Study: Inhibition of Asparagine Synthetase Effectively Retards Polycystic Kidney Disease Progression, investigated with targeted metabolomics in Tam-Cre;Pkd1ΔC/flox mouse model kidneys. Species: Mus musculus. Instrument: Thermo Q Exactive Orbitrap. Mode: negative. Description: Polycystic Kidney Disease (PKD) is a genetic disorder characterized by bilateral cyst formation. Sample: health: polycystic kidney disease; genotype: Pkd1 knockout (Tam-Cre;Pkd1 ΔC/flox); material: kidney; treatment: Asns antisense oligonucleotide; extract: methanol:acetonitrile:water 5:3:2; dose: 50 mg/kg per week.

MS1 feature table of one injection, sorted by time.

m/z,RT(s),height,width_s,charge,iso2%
523.349,219,1.6e5,5,1,-
70.816,219,1.1e5,3,-,-
319.241,219,4.3e5,4,-,-
342.178,219,2.7e5,18,-,-
401.141,219,7.7e4,8,-,-
345.282,219,7.4e4,4,-,-
80.917,220,6.0e5,4,-,-
589.469,220,4.8e5,5,-,-
757.657,220,4.4e5,4,1,-
68.174,220,1.2e5,4,-,-
273.075,220,9.2e4,5,-,-
383.190,220,8.9e4,3,-,-
451.291,220,7.3e4,6,-,-
649.435,220,6.2e4,3,-,-
107.923,220,1.1e5,6,-,-
218.852,220,7.9e4,11,-,-
200.986,220,7.4e4,9,-,-
135.895,220,5.4e5,9,-,-
99.926,220,4.9e5,6,-,-
342.173,220,1.3e5,11,-,-
591.321,220,8.3e4,9,-,-
669.298,220,7.2e4,2,-,-
345.168,220,6.6e4,6,-,-
864.448,220,6.2e4,7,-,-
392.284,220,5.8e4,2,-,-
120.032,220,2.1e5,36,-,-
420.153,221,6.6e4,9,-,-
217.854,221,2.4e5,10,-,-
344.174,221,1.1e5,4,-,-
766.511,221,6.7e4,10,-,-
156.945,221,5.9e5,6,-,-
160.937,221,3.5e5,11,-,-
201.958,221,3.3e5,2,-,-
112.955,221,2.0e5,8,-,-
441.263,221,7.3e4,7,-,-
88.004,221,4.3e5,8,-,-
214.859,221,1.1e5,7,-,-
112.988,221,6.8e4,4,-,-
343.886,221,6.4e4,2,-,-
87.009,222,5.5e5,7,-,-
309.280,222,5.1e5,3,1,-
83.025,222,4.1e5,5,-,-
114.949,222,3.2e5,11,-,-
248.582,222,1.1e5,4,-,-
344.175,222,8.3e4,3,-,-
115.004,223,9.8e4,10,-,-
347.094,223,9.1e4,21,-,-
389.325,223,1.4e5,4,-,-
87.009,223,6.0e5,2,-,-
78.919,223,5.3e5,12,-,-
317.161,224,7.9e4,2,-,-
367.271,224,8.0e4,2,-,-
269.249,224,5.8e4,5,-,-
100.934,224,3.1e5,9,-,-
377.299,224,1.7e5,4,-,-
213.077,224,1.4e5,4,-,-
210.044,224,1.2e5,2,-,-
127.040,224,1.1e5,5,-,-
132.923,224,1.0e5,3,-,-
144.923,224,8.8e4,2,-,-
171.048,224,7.7e4,11,-,-
561.438,224,6.9e4,7,-,-
103.004,224,6.0e5,3,-,-
377.290,224,2.7e5,4,-,-
101.024,224,2.6e5,4,-,-
175.061,224,2.2e5,3,-,-
285.083,224,2.0e5,4,-,-
121.030,224,1.8e5,5,-,-
97.066,224,1.4e5,5,-,-
133.051,224,1.2e5,2,-,-
453.271,224,1.2e5,3,-,-
217.108,224,1.1e5,2,-,-
259.082,224,1.1e5,4,-,-
102.020,224,1.1e5,2,-,-
597.368,224,9.9e4,2,-,-
227.093,224,9.8e4,4,-,-
132.030,224,9.2e4,2,-,-
926.522,224,9.1e4,3,-,-
534.354,224,8.8e4,2,-,-
343.140,224,8.2e4,1,-,-
161.100,224,7.7e4,2,-,-
580.360,224,7.6e4,4,-,-
233.103,224,7.3e4,5,-,-
241.217,224,7.0e4,4,-,-
743.523,224,6.4e4,4,-,-
345.155,224,6.0e4,5,-,-
231.087,225,5.7e5,3,1,-
129.056,225,2.9e5,5,-,-
617.482,225,2.5e5,3,-,-
257.103,225,2.0e5,2,-,-
143.071,225,1.7e5,5,-,-
185.082,225,1.3e5,3,-,-
243.087,225,1.3e5,4,-,-
611.384,225,1.0e5,5,-,-
418.300,225,9.9e4,2,-,-
145.087,225,9.4e4,2,-,-
585.528,225,9.0e4,2,-,-
760.513,225,8.9e4,2,-,-
808.550,225,8.5e4,5,-,-
169.051,225,8.2e4,3,-,-
285.098,225,8.0e4,1,-,-
287.150,225,7.9e4,4,-,-
392.317,225,7.8e4,3,-,-
403.289,225,7.6e4,3,-,-
562.396,225,7.3e4,2,-,-
127.077,225,7.2e4,3,-,-
95.952,225,6.8e4,8,-,-
313.115,225,6.6e4,5,-,-
257.067,225,6.6e4,2,-,-
113.024,225,6.3e4,5,-,-
181.014,225,6.0e4,8,-,-
128.035,225,6.8e5,1,-,-
215.092,225,5.4e5,2,1,-
132.868,225,5.1e5,12,-,-
159.066,225,4.8e5,4,-,-
473.385,225,4.5e5,4,1,-
248.080,225,3.9e5,3,-,-
425.185,225,2.9e5,8,-,-
245.103,225,2.8e5,9,-,-
467.287,225,2.8e5,6,1,-
131.035,225,2.6e5,4,-,-
389.292,225,2.6e5,4,-,-
193.028,225,2.6e5,1,-,-
273.098,225,2.4e5,2,-,-
217.072,225,2.3e5,2,-,-
203.056,225,2.2e5,3,-,-
72.993,225,1.9e5,6,-,-
231.124,225,1.9e5,1,-,-
256.236,225,1.8e5,6,-,-
389.326,225,1.8e5,4,-,-
136.863,225,1.7e5,1,-,-
73.030,225,1.6e5,3,-,-
171.066,225,1.6e5,3,-,-
594.376,225,1.5e5,7,-,-
261.098,225,1.5e5,2,-,-
346.993,225,1.5e5,1,-,-
528.273,225,1.5e5,3,-,-
247.082,225,1.4e5,3,-,-
306.197,225,1.4e5,3,-,-
287.114,225,1.4e5,2,-,-
140.986,225,1.3e5,3,-,-
222.121,225,1.3e5,7,-,-
761.534,225,1.3e5,2,-,-
117.933,225,1.3e5,2,-,-
215.056,225,1.2e5,2,-,-
289.129,225,1.1e5,2,-,-
271.119,225,1.1e5,4,-,-
289.093,225,1.1e5,2,-,-
189.040,225,1.0e5,6,-,-
146.046,225,9.9e4,1,-,-
547.422,225,9.6e4,4,-,-
97.328,225,9.5e4,5,-,-
425.364,225,9.3e4,2,-,-
241.108,225,9.2e4,3,-,-
303.109,225,8.9e4,2,-,-
125.900,225,8.8e4,8,-,-
301.129,225,8.6e4,4,-,-
245.067,225,8.3e4,9,-,-
331.140,225,8.3e4,4,-,-
261.134,225,8.3e4,3,-,-
257.139,225,7.9e4,6,-,-
275.114,225,7.9e4,3,-,-
227.041,225,7.8e4,4,-,-
285.134,225,7.7e4,3,-,-
99.045,225,6.9e4,5,-,-
301.166,225,6.9e4,3,-,-
173.118,225,6.5e4,4,-,-
329.161,225,6.3e4,4,-,-
136.991,225,6.3e4,2,-,-
465.307,225,6.2e4,6,-,-
85.030,225,5.9e4,10,-,-
834.529,225,6.7e5,2,1,23
772.529,225,6.2e5,2,1,-
740.524,225,6.1e5,2,1,-
145.051,225,5.6e5,4,-,-
782.498,225,5.5e5,2,1,-
299.099,225,5.4e5,6,1,-
788.523,225,4.8e5,2,1,-
774.545,225,4.4e5,2,1,-
714.508,225,4.1e5,2,1,-
770.513,225,3.9e5,2,1,-
742.540,225,3.9e5,2,1,-
786.530,225,3.3e5,2,1,-
854.592,225,3.2e5,3,1,-
701.594,225,3.1e5,4,1,-
75.009,225,3.1e5,2,-,-
138.971,225,3.0e5,3,-,-
902.522,225,2.9e5,2,1,-
788.545,225,2.6e5,2,1,-
161.046,225,2.4e5,2,-,-
922.491,225,2.4e5,2,1,21
201.077,225,2.3e5,4,-,-
329.288,225,2.3e5,4,-,-
103.040,225,2.2e5,2,-,-
259.119,225,2.1e5,3,-,-
115.040,225,2.1e5,7,-,-
806.498,225,2.0e5,2,1,-
152.986,225,2.0e5,4,-,-
123.902,225,1.9e5,9,-,-
383.317,225,1.9e5,3,-,-
